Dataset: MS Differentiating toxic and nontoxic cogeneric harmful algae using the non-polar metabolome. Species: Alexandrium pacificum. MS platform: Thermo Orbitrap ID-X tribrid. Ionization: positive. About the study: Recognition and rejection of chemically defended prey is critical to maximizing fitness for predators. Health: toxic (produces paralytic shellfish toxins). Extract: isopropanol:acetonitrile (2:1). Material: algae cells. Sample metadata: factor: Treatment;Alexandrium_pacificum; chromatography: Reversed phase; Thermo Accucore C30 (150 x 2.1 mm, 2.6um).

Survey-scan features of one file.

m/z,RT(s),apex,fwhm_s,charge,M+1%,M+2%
1400.982,198,1.0e6,3,1,131,75
698.499,198,2.7e6,4,1,51,-
620.510,198,1.9e6,4,1,30,-
607.436,199,4.4e6,3,1,37,8
740.546,199,4.0e6,4,1,46,-
716.567,199,3.9e6,3,1,45,9
845.517,199,2.0e6,4,1,64,-
589.425,199,2.0e6,4,1,41,-
754.562,199,1.8e6,4,1,48,-
333.242,199,1.6e6,4,1,26,-
831.618,199,1.3e6,7,-,-,-
808.524,199,1.3e6,3,1,42,-
746.557,199,1.2e6,5,1,62,-
833.552,199,7.0e5,5,-,-,-
600.462,200,1.2e6,4,1,47,-
640.515,200,1.8e6,6,1,56,-
636.462,200,1.8e6,3,1,36,-
1235.846,200,1.3e6,3,1,85,44
762.531,200,1.2e6,4,1,38,-
684.541,200,1.2e6,6,1,42,-
804.598,200,1.1e6,3,1,48,-
736.513,201,3.7e6,4,1,40,10
740.531,201,1.8e6,3,1,43,-
830.614,201,1.7e6,14,-,-,-
447.347,201,9.6e5,12,-,-,-
645.470,201,8.8e5,3,-,-,-
436.342,201,7.7e5,4,1,26,-
816.562,201,3.4e6,4,1,53,-
668.546,201,9.5e5,4,1,46,-
821.518,201,8.9e5,3,1,42,-
738.531,201,6.8e5,4,1,47,-
903.667,202,5.3e6,4,1,67,21
824.646,202,2.0e6,4,1,53,17
492.405,202,1.0e6,4,1,29,-
768.635,202,6.9e5,4,1,46,-
712.572,202,1.1e6,8,1,46,-
754.619,202,9.4e5,4,1,52,-
814.583,202,7.1e5,4,1,59,-
590.445,203,2.5e6,4,1,25,-
652.551,203,7.2e5,8,-,-,-
806.542,203,5.0e6,4,1,47,13
843.755,203,1.1e6,6,1,46,-
865.579,204,2.4e6,4,-,-,-
880.928,204,1.2e6,3,1,54,17
815.805,205,1.7e6,3,1,68,17
470.504,205,1.6e6,5,1,38,-
574.447,205,8.4e5,4,1,46,-
1212.213,205,6.9e5,3,1,80,42
442.473,205,3.2e6,5,1,30,-
419.397,205,3.1e6,4,1,22,-
859.539,205,1.9e6,3,1,58,14
441.453,205,1.7e6,4,1,22,-
748.572,205,6.8e5,6,-,-,-
787.693,206,1.1e6,6,1,63,-
616.461,206,2.2e6,4,1,51,-
1256.736,207,1.1e6,4,1,65,29
576.483,207,1.0e6,4,1,35,-
605.477,207,9.8e5,8,1,45,-
762.565,207,7.3e5,4,1,44,25
628.551,207,1.4e6,4,1,43,-
814.619,207,1.3e6,2,-,-,-
603.460,207,1.1e6,4,1,29,-
547.472,207,1.0e6,4,1,45,-
871.533,207,8.3e5,3,1,65,-
600.520,207,7.9e5,6,1,41,-
636.629,207,6.9e5,3,1,44,-
780.620,208,2.8e6,3,1,44,13
631.433,208,2.8e6,3,1,34,11
650.535,208,9.7e5,4,1,28,-
654.509,208,5.2e6,4,1,47,10
866.578,208,4.6e6,4,1,62,17
824.604,208,2.7e6,4,1,60,20
853.579,208,2.3e6,4,-,-,-
655.433,208,2.1e6,4,-,-,-
609.451,208,1.8e6,4,1,58,11
698.557,208,1.0e6,4,1,50,-
760.573,208,9.8e5,4,1,71,-
668.582,208,9.6e5,4,1,42,-
566.551,208,8.2e5,4,1,43,-
682.598,208,6.9e5,6,1,44,-
581.478,209,2.1e6,4,1,53,8
744.520,209,1.3e6,4,1,58,-
899.672,209,1.3e6,4,1,64,29
563.467,209,1.1e6,4,1,34,-
856.630,209,1.1e6,3,1,42,-
591.441,209,7.1e5,4,1,41,-
638.478,209,4.7e6,4,1,46,11
690.530,209,4.0e6,5,1,40,13
837.584,209,2.2e6,6,1,57,16
633.451,209,2.0e6,4,1,47,-
812.554,209,1.4e6,4,1,52,-
988.687,209,9.9e5,4,1,64,25
598.504,210,3.4e6,4,1,37,26
1585.067,210,2.6e6,4,1,104,57
1551.014,210,2.5e6,3,1,90,49
789.479,210,2.2e6,6,1,47,13
1416.968,210,1.3e6,3,1,88,29
656.437,210,1.2e6,4,-,-,-
1568.041,210,1.2e6,4,1,107,68
615.441,210,1.0e6,3,-,-,-
572.467,211,3.5e6,4,1,33,-
835.568,211,2.2e6,6,1,51,-
718.562,211,1.4e6,5,-,-,-
646.504,211,1.4e6,4,1,43,-
1585.568,211,1.2e6,3,2,234,-
812.604,211,3.5e6,5,1,49,-
766.547,211,3.2e6,3,1,53,12
798.588,211,2.6e6,14,1,56,-
716.546,211,1.4e6,4,1,49,-
792.562,212,1.7e6,4,1,55,-
674.536,212,1.3e6,5,1,50,13
813.549,212,7.0e5,4,-,-,-
622.504,213,4.4e6,4,1,39,-
930.615,213,1.6e6,5,1,48,-
1099.639,214,8.2e5,4,-,-,-
173.448,215,1.5e6,7,-,-,-
736.594,215,1.4e6,4,1,53,-
821.270,215,8.5e5,4,-,-,-
367.336,215,7.9e5,3,-,-,-
808.049,215,7.8e5,6,-,-,-
672.520,215,7.0e5,9,-,-,-
762.528,216,2.1e6,4,1,54,-
750.528,216,1.7e6,3,1,54,-
173.449,216,1.4e6,6,-,-,-
956.630,216,1.3e6,3,1,57,-
842.577,216,9.4e5,5,1,70,-
609.451,216,2.1e6,4,1,41,-
614.478,216,1.3e6,6,-,-,-
900.560,217,4.3e6,4,1,54,17
631.433,217,2.6e6,4,1,63,-
335.258,217,1.1e6,4,-,-,-
700.551,217,7.9e5,4,-,-,-
840.635,217,4.6e6,4,1,55,-
654.509,217,2.3e6,3,1,42,-
889.576,217,1.1e6,6,1,85,-
1161.834,218,1.1e6,3,1,93,-
1061.808,218,4.1e6,4,1,59,14
1083.790,218,4.0e6,3,1,66,24
774.550,218,1.6e6,3,1,45,-
747.502,218,1.3e6,4,-,-,-
1106.866,218,1.2e6,3,1,65,-
1078.835,218,7.8e5,4,1,86,-
590.481,218,7.3e5,3,-,-,-
604.461,219,1.7e6,4,1,28,-
1495.085,219,1.2e6,3,1,114,-
758.614,219,1.2e6,4,1,43,-
1177.829,219,9.5e5,3,-,-,-
1099.785,219,3.2e6,3,1,81,25
698.499,219,1.8e6,3,1,70,-
575.445,219,1.7e6,4,-,-,-
748.549,219,1.5e6,4,1,55,39
1187.850,219,9.9e5,3,-,-,-
768.578,219,9.0e5,3,1,34,-
966.682,220,3.1e6,4,1,69,30
1198.889,220,2.8e6,3,1,50,22
1094.830,220,2.1e6,3,1,64,25
604.497,220,1.3e6,6,1,48,-
591.440,220,1.1e6,5,-,-,-
620.491,220,9.4e5,4,-,-,-
886.571,220,8.5e5,4,1,38,-
333.242,220,8.4e5,4,-,-,-
1077.804,220,8.4e5,3,1,95,-
610.577,220,7.8e5,10,1,32,-
1110.825,220,4.6e6,3,1,57,22
547.403,220,4.4e6,4,1,42,7
680.525,220,4.4e6,4,1,48,12
1115.780,220,3.2e6,3,1,86,22
635.467,220,2.8e6,4,1,44,12
1203.845,220,2.7e6,3,1,88,34
726.531,220,9.4e5,4,1,36,-
657.449,221,4.3e6,6,1,45,11
411.431,221,7.8e5,4,-,-,-
878.672,221,6.9e5,3,-,-,-
1222.889,222,3.7e6,3,1,80,36
1227.844,222,3.5e6,4,1,89,37
801.607,222,1.7e6,2,-,-,-
940.687,222,1.2e6,5,1,57,31
1315.909,222,1.1e6,4,1,76,36
623.536,222,9.7e5,7,1,46,-
669.449,222,8.2e5,6,1,46,-
616.494,222,7.4e5,3,1,34,-
659.467,222,3.8e6,3,1,47,15
688.491,222,1.2e6,4,1,37,-
956.631,222,1.1e6,5,1,63,-
620.492,222,1.1e6,2,1,58,-
692.525,222,9.9e5,4,1,38,-
641.457,223,2.1e6,3,1,43,-
924.693,223,2.0e6,6,1,63,22
703.505,223,1.8e6,4,1,50,-
692.567,223,1.7e6,4,-,-,-
331.227,223,1.4e6,3,1,22,-
914.620,223,1.3e6,6,1,52,52
697.423,223,1.3e6,4,1,58,-
385.274,223,1.2e6,4,1,20,-
774.531,223,7.2e5,3,1,47,-
1339.909,223,2.5e6,4,1,87,47
624.593,223,9.3e5,8,-,-,-
812.544,224,2.2e6,4,1,55,-
858.645,224,1.8e6,7,1,62,20
766.547,224,1.8e6,5,1,50,19
821.589,224,1.8e6,4,-,-,-
1149.654,224,1.6e6,4,1,67,24
808.557,224,7.5e5,5,1,42,-
436.342,225,7.9e5,8,1,26,-
1044.668,225,3.7e6,4,1,49,21
717.526,225,2.1e6,4,1,41,16
792.563,225,1.3e6,6,1,50,14
838.619,226,1.2e6,4,1,62,-
649.552,226,9.5e5,5,1,41,-
625.444,226,6.9e5,6,-,-,-
656.525,227,5.4e6,2,1,50,9
627.460,227,1.1e6,3,-,-,-
937.586,227,7.8e5,3,1,56,-
650.536,227,7.5e5,4,-,-,-
649.423,227,7.2e5,2,-,-,-
712.572,227,7.2e5,4,1,41,-
611.467,227,3.5e6,4,1,48,9
1243.909,227,1.8e6,2,1,82,39
593.457,227,1.3e6,3,-,-,-
636.520,227,9.8e5,3,1,38,-
335.258,227,8.1e5,2,-,-,-
349.237,227,7.3e5,3,1,24,-
834.564,227,7.2e5,3,-,-,-
881.610,228,1.6e6,6,1,59,-
1434.049,228,1.2e6,3,-,-,-
622.504,228,1.1e6,4,-,-,-
640.494,229,1.2e6,4,-,-,-
549.488,229,1.1e6,6,-,-,-
1609.185,230,2.5e6,5,1,89,55
794.202,230,1.8e6,6,-,-,-
807.083,230,1.8e6,6,-,-,-
808.098,230,9.1e5,5,-,-,-
1623.185,230,2.0e6,4,1,79,-
1612.696,230,1.1e6,3,-,-,-
795.191,230,1.0e6,3,-,-,-
200.276,230,6.8e5,6,-,-,-
692.531,231,5.2e6,5,1,48,-
738.528,231,3.5e6,6,1,53,-
173.448,231,2.3e6,7,-,-,-
1668.517,231,6.8e5,3,-,-,-
1622.181,232,2.0e6,5,-,-,-
1501.172,232,1.1e6,3,-,-,-
823.589,233,4.2e6,3,1,31,-
764.544,233,2.0e6,6,1,66,-
795.192,233,7.3e5,3,-,-,-
1481.069,233,2.6e6,4,1,97,71
602.478,233,2.5e6,6,1,63,-
698.499,234,5.1e6,5,1,39,14
643.472,234,2.3e6,3,1,40,-
744.599,234,2.6e6,4,1,37,-
768.578,234,2.2e6,3,1,39,-
666.510,234,1.1e6,2,-,-,-
728.567,234,1.0e6,4,1,40,-
864.656,234,8.9e5,3,-,-,-
1343.940,235,2.7e6,3,1,94,57
333.242,235,2.2e6,4,-,-,-
928.635,235,1.4e6,4,1,39,-
385.274,235,1.3e6,3,-,-,-
699.439,235,1.2e6,3,-,-,-
782.593,235,1.0e6,3,-,-,-
776.546,235,6.8e5,2,-,-,-
1338.984,235,6.8e5,4,1,77,-
768.562,235,2.7e6,5,1,49,-
573.488,235,1.4e6,3,-,-,-
852.677,235,1.3e6,4,1,35,-
705.520,235,1.2e6,4,-,-,-
726.588,235,1.1e6,5,1,52,-
622.504,235,1.1e6,6,-,-,-
738.507,235,9.6e5,3,1,34,-
588.499,236,2.6e6,4,1,43,-
635.503,236,7.3e5,3,1,51,-
676.493,236,7.3e5,5,-,-,-
624.499,236,6.8e5,4,1,62,-
982.646,238,3.9e6,4,1,54,18
471.404,238,3.2e6,4,1,32,-
839.528,238,1.7e6,5,1,56,19
816.635,238,8.1e5,3,1,41,-
383.331,238,8.0e5,4,1,31,-
488.431,238,2.7e6,5,1,33,6
558.509,238,1.3e6,4,1,30,-
493.386,238,9.2e5,4,1,32,-
516.462,239,4.4e6,4,1,35,5
752.567,239,4.5e6,5,1,51,16
644.492,239,1.8e6,6,1,43,13
895.844,239,1.7e6,3,1,64,18
728.604,239,8.4e5,5,-,-,-
624.520,239,7.2e5,7,1,31,-
794.578,240,2.3e6,4,1,48,12
447.429,240,1.6e6,4,1,23,-
498.536,240,1.6e6,5,1,38,-
469.484,240,1.6e6,4,1,31,-
522.597,240,9.4e5,4,1,43,-
714.507,240,9.1e5,5,1,50,-
470.504,240,3.8e6,5,1,31,5
882.615,240,1.4e6,4,1,44,16
1007.873,240,1.3e6,4,1,65,23
936.991,240,9.4e5,4,1,79,23
1061.922,241,1.5e6,3,1,71,30
791.579,241,8.6e5,7,1,52,-
659.465,241,4.1e6,5,1,40,13
682.541,241,2.6e6,6,1,48,14
985.891,241,2.2e6,3,1,59,23
860.588,241,9.7e5,4,1,57,-
634.504,241,7.6e5,5,-,-,-
633.449,242,2.6e6,4,1,49,12
561.451,242,2.5e6,4,1,41,-
575.503,242,2.1e6,4,1,34,-
815.724,242,2.1e6,5,1,42,14
633.507,242,2.0e6,4,1,42,-
632.492,242,1.7e6,3,1,29,-
822.586,242,1.6e6,4,-,-,-
1143.878,242,1.3e6,4,1,72,26
606.509,242,1.1e6,5,1,53,-
637.483,242,1.1e6,5,1,51,-
1035.906,242,1.1e6,4,1,53,31
649.519,242,9.4e5,4,1,41,23
611.467,242,8.8e5,4,1,34,-
655.570,242,8.3e5,2,-,-,-
656.582,243,2.0e6,6,1,41,11
808.651,243,1.5e6,4,1,64,12
660.520,243,1.5e6,4,1,50,-
842.651,243,1.4e6,3,1,48,17
649.504,243,9.8e5,4,1,35,22
913.586,243,9.1e5,3,1,55,-
754.583,243,7.0e5,3,1,47,-
658.508,243,3.2e6,3,1,32,-
675.534,243,2.7e6,3,1,45,5
744.562,243,1.6e6,4,1,50,-
631.491,243,1.6e6,5,-,-,-
760.557,243,1.5e6,6,1,38,-
656.525,243,1.4e6,6,1,41,12
590.478,243,9.7e5,6,1,48,-
853.638,243,8.7e5,4,-,-,-
852.635,244,8.8e5,5,-,-,-
694.562,244,7.7e5,5,1,40,-
591.498,244,1.3e6,7,1,33,-
654.567,245,4.2e6,7,1,39,9
817.510,245,2.3e6,4,1,42,-
840.582,245,9.8e5,9,1,63,-
1607.077,245,8.4e5,4,1,95,59
604.494,245,2.5e6,5,1,38,-
752.604,245,1.3e6,4,1,73,-
1194.818,245,1.2e6,3,1,80,26
640.494,245,1.2e6,6,1,60,-
1641.130,245,1.2e6,4,1,121,64
1624.104,245,7.0e5,3,1,83,53
674.536,246,3.3e6,5,1,40,-
760.609,246,1.1e6,4,1,46,-
924.692,246,1.0e6,6,-,-,-
648.520,246,9.3e5,11,-,-,-
697.618,246,8.3e5,6,1,19,-
609.509,246,2.8e6,7,1,38,-
1499.046,247,2.5e6,3,1,82,48
710.629,247,7.0e5,8,1,58,-
687.499,247,4.3e6,4,1,53,10
731.536,247,1.9e6,5,1,38,-
669.488,247,1.6e6,4,1,59,17
359.258,247,1.6e6,3,1,28,-
696.614,247,1.2e6,8,-,-,-
451.462,247,1.1e6,4,1,26,-
392.288,247,7.1e5,9,-,-,-
794.578,248,4.1e6,4,-,-,-
752.544,248,1.8e6,4,1,39,10
385.274,248,1.8e6,4,1,24,-
1395.971,248,1.5e6,4,1,90,45
570.488,248,1.1e6,3,1,37,-
173.449,248,8.2e5,9,-,-,-
725.454,248,7.5e5,6,1,62,-
652.551,249,9.7e5,6,1,51,-
588.499,249,2.2e6,4,1,36,-
613.483,249,1.1e6,9,1,34,-
780.562,249,9.8e5,3,1,74,-
692.525,249,9.2e5,4,1,69,-
716.525,249,6.9e5,4,1,54,-
658.541,250,1.9e6,9,1,41,10
778.547,250,1.2e6,4,1,55,13
436.342,251,1.1e6,15,1,35,-
800.529,251,9.1e5,4,1,69,-
616.494,251,7.0e5,5,1,35,-
930.645,251,2.4e6,4,1,68,20
1000.724,251,1.9e6,4,1,65,20
958.677,251,1.4e6,4,1,75,24
764.625,251,1.4e6,4,1,44,-
790.538,251,1.0e6,6,1,52,-
425.447,252,3.3e6,5,1,35,-
1014.739,252,1.3e6,4,1,75,17
512.551,252,1.3e6,4,1,41,-
526.567,252,8.4e5,4,1,29,-
628.494,252,4.1e6,6,1,48,-
602.478,252,2.4e6,6,1,39,9
633.449,252,7.9e5,4,1,45,-
766.583,253,1.5e6,4,1,41,11
764.544,253,1.1e6,5,1,53,-
780.596,253,8.3e5,4,1,44,-
635.465,254,2.5e6,7,1,45,16
576.499,254,1.7e6,4,1,47,-
636.520,255,1.8e6,4,1,40,-
558.488,255,8.0e5,4,1,49,-
1297.955,255,7.5e5,4,1,86,50
790.640,255,6.8e5,4,1,72,-
